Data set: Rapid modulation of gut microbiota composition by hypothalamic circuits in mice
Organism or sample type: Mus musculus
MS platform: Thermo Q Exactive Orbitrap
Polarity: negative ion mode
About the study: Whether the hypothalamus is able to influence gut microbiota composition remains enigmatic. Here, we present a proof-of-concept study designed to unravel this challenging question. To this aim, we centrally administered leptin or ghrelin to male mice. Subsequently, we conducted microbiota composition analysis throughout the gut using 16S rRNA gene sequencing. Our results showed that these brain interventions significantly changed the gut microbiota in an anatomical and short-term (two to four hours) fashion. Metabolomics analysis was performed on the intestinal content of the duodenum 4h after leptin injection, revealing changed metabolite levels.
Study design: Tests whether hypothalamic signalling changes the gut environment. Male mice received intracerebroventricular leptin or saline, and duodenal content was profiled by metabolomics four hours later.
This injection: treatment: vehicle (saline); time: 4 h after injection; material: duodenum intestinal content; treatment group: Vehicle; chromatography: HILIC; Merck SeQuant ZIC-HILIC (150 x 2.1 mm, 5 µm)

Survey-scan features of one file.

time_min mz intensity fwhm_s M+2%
7.49 160.8981 4.3e4 13 -
7.49 129.0320 4.2e4 26 -
7.49 114.0208 4.0e4 33 -
7.49 281.2486 3.7e4 26 -
7.49 163.0414 3.3e4 33 -
7.49 301.2384 2.9e4 29 -
7.55 80.9752 7.5e5 49 -
7.55 325.1077 7.4e5 13 -
7.55 71.0139 7.2e5 20 -
7.55 160.0449 7.1e5 26 -
7.55 68.9958 7.0e5 36 -
7.55 130.0522 2.7e5 46 -
7.55 166.9947 2.6e5 75 -
7.55 161.0103 2.6e5 42 -
7.55 66.0097 2.4e5 58 -
7.55 150.0363 2.3e5 45 -
7.55 133.0209 2.1e5 39 -
7.55 73.0296 2.0e5 29 -
7.55 279.2328 2.0e5 52 -
7.55 207.9948 1.6e5 23 -
7.55 154.0157 1.6e5 42 -
7.55 338.9726 1.3e5 13 -
7.55 145.0518 1.3e5 23 -
7.55 499.2532 1.1e5 13 -
7.55 121.0308 9.8e4 78 -
7.55 138.0322 9.4e4 23 -
7.55 137.0369 9.3e4 39 -
7.55 185.0232 8.0e4 23 -
7.55 327.2333 7.8e4 49 -
7.55 250.0029 7.0e4 13 -
7.55 125.0005 6.7e4 42 -
7.55 82.9466 6.6e4 65 -
7.55 144.9930 6.6e4 58 -
7.55 122.0262 6.4e4 29 -
7.55 156.0062 5.5e4 26 -
7.55 144.9246 5.2e4 42 -
7.55 164.0478 4.5e4 33 -
7.55 63.5051 4.3e4 16 -
7.55 201.1252 4.3e4 36 -
7.55 173.0829 3.2e4 16 -
7.55 152.0304 3.2e4 36 -
7.60 277.0652 8.6e5 13 -
7.60 128.9343 8.1e5 46 -
7.60 86.0001 7.2e5 52 -
7.60 126.9885 5.5e5 13 -
7.60 132.9931 5.4e5 78 -
7.60 135.9721 3.3e5 52 -
7.60 320.9600 2.8e5 23 19
7.60 130.9313 1.3e5 46 -
7.60 187.9425 1.3e5 16 -
7.60 72.9932 9.0e4 55 -
7.60 162.9836 8.9e4 42 -
7.60 88.0045 6.7e4 65 -
7.60 126.0210 6.6e4 55 -
7.60 166.0157 6.6e4 42 -
7.60 232.9317 6.5e4 13 -
7.60 140.0365 6.4e4 36 -
7.60 165.0316 6.4e4 13 -
7.60 255.0116 6.2e4 52 -
7.60 73.9708 5.5e4 42 -
7.60 242.0163 5.1e4 16 -
7.60 185.0575 4.7e4 42 -
7.66 524.2776 8.8e5 13 -
7.66 325.0414 8.7e5 26 -
7.66 134.8662 8.5e5 36 -
7.66 498.2890 8.2e5 13 -
7.66 281.0514 7.0e5 29 -
7.66 305.0126 4.1e5 23 -
7.66 318.9631 3.8e5 26 -
7.66 169.0517 2.7e5 52 -
7.66 83.0256 2.1e5 39 -
7.66 263.0408 1.2e5 32 -
7.66 124.9563 9.6e4 42 -
7.66 328.0348 9.4e4 16 -
7.66 100.0049 7.6e4 49 -
7.66 116.9085 5.3e4 39 -
7.66 155.0474 3.9e4 23 -
7.66 204.0341 3.8e4 39 -
7.71 229.1560 5.7e5 13 -
7.71 192.0346 5.5e5 13 -
7.71 136.8644 3.9e5 36 -
7.71 91.0275 3.0e5 42 -
7.71 127.0162 8.2e4 65 -
7.71 139.0049 7.3e4 49 -
7.71 159.0673 6.4e4 39 -
7.71 138.9719 5.0e4 32 -
7.71 311.1688 3.9e4 36 -
7.77 367.0522 7.7e5 13 -
7.77 71.0139 6.4e5 23 -
7.77 175.0871 5.6e5 16 -
7.77 276.0360 2.2e5 19 -
7.77 152.9875 1.1e5 19 -
7.77 90.9959 1.0e5 49 -
7.77 138.8613 7.9e4 32 -
7.77 130.0885 6.9e4 36 -
7.77 124.0165 6.8e4 42 -
7.77 183.0554 6.7e4 39 -
7.77 279.0358 6.6e4 32 -
7.77 144.0031 6.1e4 62 -
7.82 174.0179 6.5e5 13 -
7.82 87.0094 6.2e5 23 -
7.82 302.9681 5.3e5 13 -
7.82 690.3192 3.3e5 16 -
7.82 304.9651 3.1e5 19 -
7.82 113.0258 2.3e5 39 -
7.82 336.9293 1.9e5 13 -
7.82 349.0418 1.6e5 13 -
7.82 338.9265 1.5e5 19 -
7.82 101.0255 1.5e5 62 -
7.82 127.0050 1.4e5 26 -
7.82 71.0121 1.1e5 16 -
7.82 313.2385 1.0e5 36 -
7.82 496.2728 9.8e4 29 -
7.82 467.3013 7.1e4 43 -
7.87 243.0623 6.0e5 10 -
7.87 90.9813 2.8e5 59 -
7.87 119.0362 2.5e5 52 -
7.87 91.0289 1.1e5 23 -
7.87 193.0363 8.5e4 52 -
7.87 90.9868 6.9e4 45 -
7.87 255.2323 6.6e4 36 -
7.87 375.2753 6.2e4 45 -
7.87 144.0466 5.8e4 58 -
7.87 85.0048 4.6e4 29 -
7.93 68.9958 6.1e5 23 -
7.93 207.0516 5.5e5 16 -
7.93 311.0619 3.6e5 19 -
7.93 245.9843 3.1e5 19 -
7.93 250.1296 3.0e5 10 -
7.93 210.9839 2.6e5 49 -
7.93 273.0201 2.4e5 36 -
7.93 96.0099 1.2e5 55 -
7.93 113.0006 8.1e4 55 -
7.93 144.0678 7.7e4 72 -
7.93 92.9755 6.3e4 68 -
7.93 114.0209 5.2e4 16 -
7.98 231.9319 7.7e5 16 -
7.98 314.2085 5.6e5 10 -
7.98 215.0334 5.2e5 10 -
7.98 283.0782 4.7e5 13 -
7.98 256.0593 4.0e5 13 -
7.98 190.9293 3.5e5 23 -
7.98 289.6172 2.1e5 10 -
7.98 140.9873 2.0e5 49 -
7.98 229.0063 1.6e5 13 -
7.98 174.0417 1.5e5 29 -
7.98 152.9969 1.5e5 82 -
7.98 146.9398 1.4e5 26 -
7.98 103.0411 1.0e5 52 -
7.98 196.0552 8.7e4 17 -
7.98 248.0777 8.3e4 20 -
7.98 289.0675 7.6e4 17 -
7.98 178.9781 6.8e4 13 -
7.98 94.0121 6.6e4 10 -
7.98 162.9835 6.2e4 13 -
7.98 431.2327 6.2e4 27 -
7.98 131.0726 5.7e4 13 -
7.98 400.2651 5.4e4 13 -
7.98 239.0779 4.9e4 46 -
7.98 125.9301 4.3e4 13 -
7.98 182.9215 4.0e4 13 -
7.98 192.0675 3.6e4 23 -
8.03 220.0831 3.6e5 23 -
8.03 155.0110 3.3e5 10 -
8.03 326.2088 6.9e4 13 -
8.03 160.0627 5.3e4 23 -
8.03 156.0676 3.8e4 20 -
8.03 90.9873 3.7e4 23 -
8.03 141.9248 3.1e4 20 -
8.09 852.5794 9.0e5 10 -
8.09 850.5642 8.9e5 10 -
8.09 124.9927 2.7e5 13 -
8.09 80.9656 1.6e5 13 -
8.15 61.9884 7.1e5 20 -
8.15 344.2195 1.5e5 20 -
8.15 255.0723 1.3e5 10 -
8.15 302.1609 5.6e4 13 -
8.15 210.0706 3.8e4 23 -
8.20 261.1244 1.6e5 33 -
8.20 348.1931 1.2e5 20 -
8.20 417.2179 4.2e4 10 -
8.26 300.1928 7.8e5 17 -
8.26 179.0571 7.2e5 20 -
8.26 215.1405 4.8e5 10 -
8.26 143.0362 6.4e4 13 -
8.26 471.2823 2.8e4 17 -
8.32 225.0621 7.5e5 33 -
8.32 397.2458 2.6e5 14 -
8.32 514.3239 1.7e5 10 -
8.32 441.2717 8.7e4 14 -
8.32 470.2980 5.0e4 24 -
8.37 332.1651 1.3e5 10 -
8.37 262.1292 9.3e4 13 -
8.37 429.2720 8.4e4 20 -
8.37 816.5783 4.3e4 16 -
8.43 213.1250 2.8e5 13 -
8.43 334.1774 2.7e5 20 -
8.43 844.6100 5.3e4 16 -
8.43 202.1093 2.4e4 20 -
8.48 330.2035 7.8e5 13 -
